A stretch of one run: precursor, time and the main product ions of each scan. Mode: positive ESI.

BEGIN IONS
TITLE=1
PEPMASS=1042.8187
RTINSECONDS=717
135.0028 8
158.9668 14
226.9499 100
270.9790 19
294.9368 20
362.8522 10
362.9228 73
430.9130 93
431.9182 9
474.9485 5
495.8900 7
498.9056 31
566.8874 33
634.8907 9
635.8583 6
702.8724 6
770.8419 12
902.7083 6
END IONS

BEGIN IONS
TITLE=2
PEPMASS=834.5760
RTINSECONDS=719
135.0036 8
146.9847 8
158.9640 11
176.0648 4
184.0707 11
226.9536 100
270.9719 11
294.9400 19
359.2227 3
362.8844 5
362.9260 24
430.9132 23
498.9066 4
629.5358 3
651.5132 5
651.5531 5
775.4760 4
775.5281 4
END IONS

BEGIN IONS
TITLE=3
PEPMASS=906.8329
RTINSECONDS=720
135.0036 3
146.9814 2
158.9636 11
226.8852 4
226.9517 100
227.9508 3
294.9394 15
310.9892 2
362.7590 2
362.9247 28
363.9202 3
364.9336 2
430.8346 2
430.9083 23
431.9174 2
498.9056 8
566.8925 3
634.8702 3
END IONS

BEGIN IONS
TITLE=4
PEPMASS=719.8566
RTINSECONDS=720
135.0034 10
158.9653 33
176.0488 8
184.0751 33
200.9451 8
226.9492 100
227.9529 9
240.9489 5
243.9429 20
244.9718 14
258.9582 6
270.9267 6
281.0146 7
309.9961 6
311.0094 7
311.9256 6
312.0403 11
451.0188 7
END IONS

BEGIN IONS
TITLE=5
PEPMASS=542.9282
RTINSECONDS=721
134.0148 9
135.0027 100
136.0079 6
158.9681 13
176.0570 7
200.9526 26
202.9732 8
202.9916 9
203.9898 5
204.0603 11
226.9557 11
252.9645 7
269.9641 5
270.9785 18
272.9719 5
291.0453 5
END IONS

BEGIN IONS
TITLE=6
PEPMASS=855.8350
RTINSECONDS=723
134.9989 8
146.9842 11
158.9648 12
226.9059 8
226.9492 100
243.9373 28
244.9797 8
270.9852 11
280.9949 10
294.9266 8
311.9330 7
312.0203 11
312.9943 9
336.9171 8
362.9281 9
379.9099 12
430.9229 11
447.9051 10
END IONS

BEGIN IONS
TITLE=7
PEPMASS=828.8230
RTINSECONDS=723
135.0054 9
146.9725 9
158.9648 15
216.9217 31
218.9205 9
226.9516 100
243.8556 5
270.9755 18
284.9054 8
294.9329 5
336.9335 8
352.8967 27
354.8915 10
362.8900 7
418.9330 5
420.9021 5
430.9167 8
645.4843 6
END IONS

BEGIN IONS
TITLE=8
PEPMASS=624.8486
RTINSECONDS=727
135.0010 10
158.9607 33
200.9498 12
216.9228 30
217.0814 7
218.9214 15
226.9522 61
227.9529 8
289.9436 11
294.9388 8
393.9693 11
455.9945 5
477.9853 7
539.9350 7
540.0045 12
622.0205 100
622.9462 5
623.0280 22
END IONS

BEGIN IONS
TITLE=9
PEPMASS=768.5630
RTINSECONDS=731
120.9642 28
146.9835 35
158.9635 10
164.0099 100
184.0721 50
195.0052 8
226.9505 35
441.2364 12
563.5414 7
605.5477 50
606.5565 12
627.5289 41
628.5396 14
631.5702 10
709.5111 17
725.4995 21
726.5018 8
768.5552 21
END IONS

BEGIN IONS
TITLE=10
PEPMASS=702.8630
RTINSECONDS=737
158.9636 20
184.0728 11
226.9502 100
227.9551 4
228.9578 2
294.9330 3
362.8691 1
362.9244 11
430.9119 4
END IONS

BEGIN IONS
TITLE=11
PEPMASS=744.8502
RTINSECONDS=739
109.0982 3
125.0034 3
146.9839 13
158.9661 5
184.0723 100
200.9054 3
200.9516 51
226.9541 18
265.2527 4
304.9023 3
336.9274 16
339.2874 3
404.9052 4
605.5460 22
606.5482 8
683.4919 6
684.5129 4
742.5727 4
END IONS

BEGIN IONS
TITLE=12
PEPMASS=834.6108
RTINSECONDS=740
146.9814 65
158.9628 18
184.0723 100
200.9526 15
207.9998 83
226.9509 58
267.2698 13
649.5289 14
650.5782 50
651.5385 93
652.5402 33
653.5444 26
709.4818 15
745.4459 12
745.4860 22
774.5880 31
775.5266 18
775.5790 15
END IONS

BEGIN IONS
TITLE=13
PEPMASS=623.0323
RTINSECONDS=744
289.9424 12
331.9508 23
333.9494 9
351.9569 13
353.9499 9
371.9714 8
393.9721 36
395.9650 7
413.9763 23
415.9751 20
455.9912 23
475.9919 25
477.9890 48
478.9853 7
540.0018 98
541.0089 13
558.0180 41
623.0300 100
END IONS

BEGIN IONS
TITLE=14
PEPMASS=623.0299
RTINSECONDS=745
289.9405 10
291.9375 8
331.9492 16
351.9590 11
353.9719 6
393.9697 22
413.9775 20
414.9665 6
415.9719 17
455.9869 23
457.9798 8
475.9936 23
477.9876 48
494.0073 6
540.0064 100
541.0074 12
558.0158 44
623.0325 98
END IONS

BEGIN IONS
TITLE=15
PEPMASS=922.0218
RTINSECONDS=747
216.9144 6
218.0826 5
226.9548 6
301.1066 6
302.1420 7
325.9048 6
486.8326 7
496.8439 5
568.2220 6
922.0232 100
END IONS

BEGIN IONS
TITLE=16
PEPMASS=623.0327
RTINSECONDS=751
274.9285 6
289.9416 10
290.9247 5
331.9515 11
351.9554 8
353.9578 6
393.9678 22
413.9750 16
415.9708 14
416.9613 5
455.9866 17
457.9843 8
475.9921 20
477.9902 41
540.0060 100
541.0085 12
558.0136 30
623.0302 88
END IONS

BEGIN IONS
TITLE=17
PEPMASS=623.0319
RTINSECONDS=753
287.9475 6
289.9437 8
291.9391 5
329.9588 5
331.9522 13
351.9626 7
393.9703 25
413.9756 12
415.9720 17
455.9862 19
475.9949 22
477.9887 46
478.9889 6
540.0066 100
541.0080 15
558.0192 35
559.0146 5
623.0326 100
END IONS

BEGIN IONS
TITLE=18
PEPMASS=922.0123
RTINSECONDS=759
301.0713 3
301.1362 12
302.1590 3
321.9309 2
586.0850 2
615.7953 2
621.9440 3
621.9954 3
622.0316 4
677.9763 5
853.0358 3
922.0178 100
END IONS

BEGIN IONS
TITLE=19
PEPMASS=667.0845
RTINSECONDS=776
184.0936 3
267.9200 3
350.3214 3
362.9301 3
378.8961 3
455.9736 3
461.8757 4
476.0026 4
477.9798 4
478.9896 3
540.0039 12
540.9949 3
557.9871 3
621.9149 14
622.0287 100
622.9435 5
623.0400 18
624.0457 8
END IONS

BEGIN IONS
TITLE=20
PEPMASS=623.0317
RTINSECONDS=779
287.9474 5
289.9436 5
331.9523 8
351.9575 8
353.9518 6
393.9674 19
413.9758 16
415.9741 12
455.9857 17
457.9839 7
475.9935 19
477.9906 39
478.9874 5
539.8934 5
540.0066 95
541.0066 10
558.0176 33
623.0318 100
END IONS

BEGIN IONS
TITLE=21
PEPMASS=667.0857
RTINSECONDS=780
309.9571 3
331.9721 3
413.9683 2
415.9714 3
455.9556 4
455.9977 2
475.9966 3
477.9883 3
478.9975 2
539.9969 12
557.9666 4
558.0219 4
621.8177 3
622.0344 100
622.9579 5
623.0326 16
624.0426 6
END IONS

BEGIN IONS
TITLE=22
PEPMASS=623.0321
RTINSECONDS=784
287.9485 6
289.9407 6
291.9365 5
331.9533 13
351.9575 10
353.9526 6
393.9686 25
413.9763 14
415.9724 16
455.9848 19
457.9867 7
475.9940 24
477.9880 40
478.9834 6
540.0060 100
541.0086 11
558.0165 35
623.0302 83
END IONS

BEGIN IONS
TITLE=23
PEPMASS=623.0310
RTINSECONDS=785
287.9489 5
289.9413 8
290.9270 5
331.9509 12
351.9603 9
353.9532 5
393.9683 24
395.9631 5
413.9757 15
415.9717 16
455.9875 22
457.9834 5
475.9920 19
477.9874 42
540.0056 100
541.0108 10
558.0174 31
623.0315 89
END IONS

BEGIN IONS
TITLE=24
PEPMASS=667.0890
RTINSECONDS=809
358.9590 4
475.9876 4
477.9860 8
540.0028 12
622.0330 100
623.0374 21
624.0287 5
END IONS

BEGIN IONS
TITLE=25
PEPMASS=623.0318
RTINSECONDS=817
269.9356 5
289.9432 9
291.9391 5
331.9529 13
351.9568 9
373.9610 6
393.9699 22
413.9749 14
415.9726 16
455.9861 22
457.9832 7
475.9939 23
477.9890 41
478.9845 5
540.0065 100
541.0088 13
558.0166 37
623.0317 94
END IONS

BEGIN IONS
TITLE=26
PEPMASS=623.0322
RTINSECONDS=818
287.9465 6
289.9424 8
331.9520 11
351.9584 8
353.9545 6
373.9644 5
393.9698 24
395.9686 5
413.9760 14
415.9720 15
455.9864 22
457.9825 9
475.9934 23
477.9899 38
540.0055 100
541.0092 11
558.0162 34
623.0320 93
END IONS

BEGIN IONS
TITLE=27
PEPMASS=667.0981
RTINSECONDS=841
354.9362 4
361.0301 4
415.9735 4
478.0006 7
539.9968 9
558.0388 6
602.0290 4
621.9278 13
622.0319 100
622.9672 5
623.0320 25
END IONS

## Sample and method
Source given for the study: animalia
Instrument: maXis
Preparation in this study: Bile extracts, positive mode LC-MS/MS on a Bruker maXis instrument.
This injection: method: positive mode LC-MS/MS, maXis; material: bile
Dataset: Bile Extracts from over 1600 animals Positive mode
